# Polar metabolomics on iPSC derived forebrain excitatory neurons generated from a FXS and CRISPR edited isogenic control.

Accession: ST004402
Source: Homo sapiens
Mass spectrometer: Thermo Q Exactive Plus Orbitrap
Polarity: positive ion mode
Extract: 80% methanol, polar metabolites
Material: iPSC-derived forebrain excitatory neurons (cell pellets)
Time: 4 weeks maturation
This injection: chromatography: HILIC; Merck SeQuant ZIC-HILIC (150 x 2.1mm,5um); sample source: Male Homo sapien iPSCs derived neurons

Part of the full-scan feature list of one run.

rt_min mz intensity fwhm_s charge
8.80 106.050 2.5e6 9 1
8.80 88.040 4.3e5 9 -
8.83 74.097 4.5e6 9 -
8.83 83.061 7.2e5 13 1
8.83 238.045 6.2e5 10 -
8.83 95.061 6.1e5 42 1
8.83 220.019 5.9e5 13 1
8.85 148.060 2.6e7 11 1
8.85 130.050 1.0e7 10 1
8.85 84.045 6.5e6 10 1
8.85 102.055 2.1e6 11 1
8.85 216.063 6.6e5 11 1
8.85 198.037 4.6e5 9 -
8.85 306.129 4.5e5 10 1
8.88 106.050 2.2e6 10 1
8.88 399.144 2.1e6 11 1
8.88 134.045 6.7e5 7 -
8.90 136.062 1.2e6 19 -
8.90 184.064 5.1e5 7 -
8.90 176.055 4.9e5 11 -
8.95 206.055 4.8e6 22 1
8.95 262.050 3.0e6 19 1
8.95 132.102 6.8e5 22 -
8.95 222.029 4.4e5 23 -
9.00 162.076 9.6e5 14 1
9.00 185.071 7.2e5 17 1
9.00 144.066 4.9e5 14 -
9.02 184.073 2.0e8 17 1
9.02 367.139 1.6e7 13 1
9.02 125.000 9.0e5 16 -
9.04 389.121 1.5e6 16 1
9.04 427.106 1.1e6 13 1
9.07 395.161 1.5e6 17 1
9.07 134.045 1.3e6 16 1
9.07 578.227 4.3e5 12 1
9.09 123.040 7.8e5 6 -
9.12 72.081 5.3e5 6 -
9.16 417.143 7.2e5 12 1
9.19 86.097 4.8e6 16 1
9.21 123.040 9.0e5 9 -
9.21 132.102 8.5e5 13 -
9.24 489.114 6.1e5 12 1
9.26 212.043 8.1e5 10 -
9.26 445.164 6.1e5 25 1
9.28 234.077 2.1e6 28 1
9.31 131.118 7.6e5 7 -
9.33 114.066 1.8e6 10 1
9.36 74.097 5.4e6 12 -
9.36 139.018 6.0e5 110 -
9.43 104.107 6.3e6 7 -
9.43 74.097 5.4e6 13 -
9.43 123.040 1.0e6 22 1
9.53 86.097 5.2e6 19 1
9.58 88.076 2.7e6 6 -
9.60 110.072 2.6e6 35 -
9.60 164.008 8.5e5 19 1
9.60 305.027 5.0e5 13 -
9.62 283.045 1.2e6 12 1
9.62 95.061 4.5e5 20 -
9.65 142.026 5.2e6 16 1
9.77 132.102 7.5e5 33 -
9.79 114.092 4.7e5 4 -
9.84 111.092 4.9e5 28 -
9.92 114.092 6.2e5 13 -
9.94 131.118 1.3e6 26 -
9.94 110.072 7.7e5 9 -
9.96 74.097 6.3e6 12 1
9.96 123.040 4.5e5 6 -
10.08 90.092 8.2e5 91 -
10.08 123.040 5.3e5 10 -
10.16 104.107 3.2e7 22 1
10.16 105.111 1.9e6 22 1
10.16 110.072 6.3e5 10 -
10.18 74.097 6.9e6 16 -
10.18 88.076 3.0e6 15 -
10.21 366.096 1.6e6 12 1
10.30 88.076 3.1e6 12 -
10.35 136.062 1.5e6 139 -
10.38 111.092 5.6e5 25 -
10.40 265.111 1.6e6 31 1
10.40 113.108 9.0e5 92 -
10.40 122.071 6.9e5 34 1
10.43 74.097 6.9e6 7 -
10.43 305.098 4.6e6 12 1
10.43 88.076 2.9e6 10 -
10.43 148.060 2.6e6 12 1
10.43 350.155 2.0e6 12 1
10.43 327.080 1.5e6 12 1
10.43 130.050 4.9e5 12 1
10.62 139.123 7.3e5 100 -
10.64 113.108 9.5e5 6 -
10.67 123.040 6.2e5 23 -
10.69 74.097 7.2e6 6 -
10.69 88.076 3.1e6 19 -
10.69 111.092 6.1e5 16 -
10.77 132.102 6.1e5 15 -
10.79 74.097 7.4e6 10 -
10.89 74.097 7.8e6 6 1
10.89 132.102 5.6e5 6 -
10.91 123.040 6.6e5 15 1
10.96 74.097 8.0e6 9 -
10.96 613.159 6.4e5 13 1
11.01 123.040 6.8e5 6 1
11.03 118.086 1.1e7 111 -
11.03 113.108 1.1e6 31 -
11.03 114.092 4.2e5 44 -
11.06 111.092 6.7e5 18 -
11.16 88.076 2.8e6 12 -
11.23 74.097 8.8e6 16 -
11.23 111.092 6.3e5 10 -
11.25 88.076 3.1e6 9 -
11.25 123.040 7.1e5 18 1
11.35 74.097 9.1e6 7 -
11.40 132.102 5.6e5 13 -
11.40 110.072 5.0e5 10 -
11.47 110.072 4.9e5 36 -
11.50 74.097 9.0e6 18 -
11.55 114.092 4.3e5 10 -
11.64 139.123 9.2e5 61 -
11.64 131.118 6.3e5 63 -
11.76 74.097 9.4e6 9 -
11.79 132.102 5.0e5 20 -
11.89 139.123 9.6e5 19 -
11.89 131.118 6.6e5 17 -
11.96 144.982 5.2e5 23 -
11.98 114.092 4.5e5 6 -
12.03 74.097 1.0e7 10 1
12.03 139.123 9.8e5 7 -
12.13 88.076 3.1e6 31 -
12.13 113.108 1.1e6 61 -
12.15 74.097 1.0e7 9 -
12.15 118.086 1.0e7 154 -
12.15 111.092 7.2e5 83 -
12.15 114.092 4.7e5 12 -
12.18 178.123 1.1e6 110 -
12.25 74.097 9.4e6 6 -
12.32 144.982 9.8e5 20 -
12.32 132.102 5.2e5 20 -
12.37 142.948 4.2e5 227 -
12.42 131.118 6.9e5 16 -
12.56 74.097 9.1e6 7 1
12.59 136.062 7.0e5 30 -
12.64 88.076 3.0e6 23 -
12.64 132.102 5.0e5 64 -
12.66 114.092 4.8e5 13 -
12.71 74.097 9.9e6 12 -
12.71 130.086 1.9e6 16 1
12.71 322.077 1.4e6 12 1
12.71 84.081 1.0e6 13 1
12.71 344.058 8.9e5 12 1
12.71 131.118 6.2e5 26 -
12.73 88.076 3.2e6 9 -
12.73 147.113 2.5e6 17 1
12.73 84.081 8.7e5 15 1
12.73 246.181 6.5e5 17 1
12.80 137.071 1.2e6 29 1
12.88 111.092 6.6e5 26 -
12.88 84.081 5.3e5 12 -
12.90 114.092 4.6e5 13 -
12.97 136.062 6.6e5 12 -
13.00 74.097 9.9e6 7 -
13.02 123.056 4.2e5 9 -
13.10 74.097 1.1e7 12 1
13.10 131.118 5.0e5 13 -
13.24 88.076 3.2e6 32 -
13.26 175.119 1.1e7 23 1
13.34 74.097 1.2e7 15 1
13.34 113.108 1.1e6 103 -
13.36 144.982 1.9e6 96 1
13.36 139.123 1.0e6 103 -
13.39 136.062 6.1e5 9 -
13.60 74.097 1.2e7 6 -
13.65 74.097 1.2e7 13 -
13.70 114.092 4.7e5 7 -
13.77 72.081 7.7e5 169 -
13.77 123.055 5.2e5 13 -
13.77 114.092 5.0e5 30 -
13.80 74.097 1.2e7 10 -
13.85 74.097 1.2e7 7 -
13.85 88.076 3.4e6 19 -
13.94 136.062 6.6e5 30 -
13.97 75.100 5.3e5 15 -
14.04 136.062 6.2e5 13 -
14.06 139.123 9.3e5 45 -
14.11 131.118 6.6e5 20 -
14.14 132.102 4.2e5 44 -
14.16 123.055 5.8e5 25 -
14.21 74.097 1.2e7 13 -
14.28 74.097 1.2e7 26 -
14.28 88.076 3.3e6 17 -
14.28 113.108 1.0e6 39 -
14.45 88.076 3.0e6 13 -
14.47 123.055 5.4e5 17 -
14.52 104.107 4.6e5 20 -
14.64 72.081 9.0e5 44 -
14.67 100.112 4.1e5 12 -
14.69 74.097 1.2e7 7 -
14.69 104.107 4.4e5 32 -
14.74 88.076 3.2e6 13 -
14.77 114.092 5.0e5 41 -
14.77 132.102 4.6e5 9 -
14.81 72.081 9.6e5 10 -
14.81 123.055 6.0e5 19 -
14.84 131.118 6.3e5 23 -
14.86 74.097 1.2e7 9 -
14.86 139.123 1.2e6 12 -
14.89 111.092 8.0e5 113 -
14.91 113.108 1.2e6 39 -
14.91 114.092 5.7e5 26 -
14.93 139.123 1.2e6 36 -
14.93 131.118 6.5e5 15 -
14.96 123.040 9.2e5 222 -
14.98 75.100 6.3e5 13 -
14.98 100.112 4.4e5 28 -
15.03 72.081 1.1e6 30 -
15.08 74.097 1.3e7 17 1
15.18 88.076 3.4e6 26 -
15.18 123.055 6.5e5 13 -
15.20 75.100 7.0e5 10 -
15.25 131.118 6.8e5 9 -
15.25 132.102 4.5e5 33 -
15.32 88.076 3.2e6 10 -
15.39 100.112 4.3e5 15 -
15.42 123.055 6.6e5 12 -
15.44 113.108 9.3e5 6 -
15.47 72.081 1.2e6 9 -
15.49 132.102 4.4e5 17 -
15.54 74.097 1.3e7 10 1
15.56 139.123 8.0e5 12 -
15.59 123.055 7.5e5 17 -
15.69 136.062 6.8e5 107 -
15.71 100.112 4.4e5 13 -
15.73 74.097 1.3e7 6 -
15.76 123.055 7.2e5 9 -
15.76 131.118 6.7e5 6 -
15.78 88.076 3.5e6 29 -
15.81 100.112 4.2e5 6 -
15.83 72.081 1.3e6 10 -
15.83 75.100 6.4e5 12 -
15.83 114.092 5.5e5 29 -
15.98 100.112 4.3e5 10 -
16.00 74.097 1.4e7 19 1
16.00 88.076 3.4e6 16 -
16.07 74.097 1.3e7 6 1
16.10 100.112 4.4e5 10 -
16.12 88.076 3.7e6 7 -
16.12 131.118 7.1e5 20 -
16.19 74.097 1.5e7 15 1
16.22 113.108 9.8e5 48 -
16.22 123.055 7.4e5 28 -
16.22 114.092 5.4e5 13 -
16.29 100.112 4.3e5 9 -
16.31 72.081 1.6e6 38 -
16.31 123.055 7.1e5 6 -
16.36 74.097 1.5e7 7 -
16.46 128.954 4.8e5 16 -
